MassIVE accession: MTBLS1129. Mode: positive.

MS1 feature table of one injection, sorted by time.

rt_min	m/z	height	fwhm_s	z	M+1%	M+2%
3.99	657.900	1.0e4	2	2	79	-
3.99	666.641	8.3e3	2	-	-	-
3.99	655.132	7.3e3	2	2	91	-
3.99	666.887	6.5e3	2	2	111	-
3.99	653.878	6.2e3	2	-	-	-
3.99	518.919	6.0e3	1	-	-	-
3.99	530.527	5.9e3	1	-	-	-
3.99	538.509	5.3e3	2	-	-	-
3.99	637.139	5.1e3	2	2	121	-
3.99	865.489	4.9e3	2	3	120	-
3.99	882.177	4.5e3	1	3	172	-
3.99	529.704	4.1e3	1	-	-	-
4.00	663.656	4.1e4	3	-	-	-
4.00	529.137	2.9e4	3	-	-	-
4.00	534.528	2.7e4	3	-	-	-
4.00	542.739	2.5e4	2	-	-	-
4.00	532.943	2.1e4	3	-	-	-
4.00	529.337	1.9e4	3	-	-	-
4.00	534.727	1.9e4	2	-	-	-
4.00	529.922	1.7e4	2	-	-	-
4.00	538.337	1.4e4	3	-	-	-
4.00	657.410	1.3e4	2	-	-	-
4.00	533.137	1.1e4	1	-	-	-
4.00	648.397	1.1e4	3	-	-	-
4.00	880.166	9.9e3	1	3	96	-
4.00	239.966	8.7e3	1	-	-	-
4.00	648.648	7.9e3	2	-	-	-
4.00	884.884	7.5e3	2	-	-	-
4.00	527.924	7.5e3	1	-	-	-
4.00	664.884	7.4e3	2	-	-	-
4.00	664.636	7.2e3	2	2	78	-
4.00	648.144	5.9e3	1	-	-	-
4.00	542.539	5.8e4	2	-	-	-
4.00	891.538	5.7e4	2	3	121	-
4.00	702.435	5.6e4	3	-	-	-
4.00	667.916	4.6e4	2	-	-	-
4.00	540.350	4.3e4	2	-	-	-
4.00	674.661	4.0e4	2	-	-	-
4.00	537.940	3.9e4	2	-	-	-
4.00	673.915	3.9e4	2	2	92	-
4.00	522.343	3.6e4	2	-	-	-
4.00	541.747	3.1e4	2	-	-	-
4.00	538.931	2.8e4	2	-	-	-
4.00	538.142	2.7e4	2	-	-	-
4.00	740.395	2.6e4	2	1	32	-
4.00	667.664	2.6e4	2	2	110	-
4.00	537.740	2.6e4	2	-	-	-
4.00	543.534	2.6e4	2	-	-	-
4.00	538.729	1.8e4	2	-	-	-
4.00	893.197	1.7e4	2	3	119	-
4.00	539.131	1.7e4	2	1	44	-
4.00	895.175	1.6e4	2	-	-	-
4.00	541.945	1.6e4	1	-	-	-
4.00	668.418	1.4e4	2	-	-	-
4.00	659.404	1.3e4	2	-	-	-
4.00	669.156	1.2e4	2	-	-	-
4.00	677.396	1.1e4	2	-	-	-
4.00	895.509	1.0e4	2	-	-	-
4.00	675.892	1.0e4	2	-	-	-
4.00	669.409	9.4e3	1	-	-	-
4.00	675.643	9.3e3	2	-	-	-
4.00	554.535	8.9e3	3	-	-	-
4.00	644.392	6.6e3	3	-	-	-
4.00	678.390	6.4e3	1	-	-	-
4.00	543.912	5.1e3	1	-	-	-
4.01	678.923	5.3e4	3	-	-	-
4.01	550.554	4.7e4	2	-	-	-
4.01	546.746	4.6e4	2	-	-	-
4.01	684.922	4.5e4	2	-	-	-
4.01	551.545	3.8e4	2	-	-	-
4.01	546.946	3.4e4	2	-	-	-
4.01	546.545	3.2e4	2	-	-	-
4.01	678.672	3.2e4	2	2	107	-
4.01	685.918	3.2e4	2	-	-	-
4.01	547.736	2.9e4	2	-	-	-
4.01	547.535	2.5e4	2	-	-	-
4.01	547.939	2.0e4	2	-	-	-
4.01	907.866	1.8e4	2	3	136	-
4.01	670.408	1.7e4	3	-	-	-
4.01	909.517	1.4e4	2	3	157	-
4.01	563.340	1.4e4	3	-	-	-
4.01	686.167	1.3e4	2	-	-	-
4.01	563.538	1.3e4	2	-	-	-
4.01	547.148	1.3e4	2	-	-	-
4.01	680.165	1.2e4	2	-	-	-
4.01	552.918	1.1e4	2	-	-	-
4.01	675.162	1.1e4	2	-	-	-
4.01	899.552	1.0e4	3	-	-	-
4.01	677.144	1.0e4	2	-	-	-
4.01	912.200	8.1e3	2	-	-	-
4.01	536.727	7.0e3	2	-	-	-
4.02	555.551	6.2e4	2	-	-	-
4.02	920.890	5.8e4	2	3	155	-
4.02	695.927	4.9e4	2	2	97	-
4.02	689.933	4.6e4	2	-	-	-
4.02	555.753	4.4e4	2	-	-	-
4.02	685.666	4.3e4	3	-	-	-
4.02	555.350	3.4e4	2	-	-	-
4.02	689.679	3.1e4	3	2	118	-
4.02	556.341	3.0e4	2	-	-	-
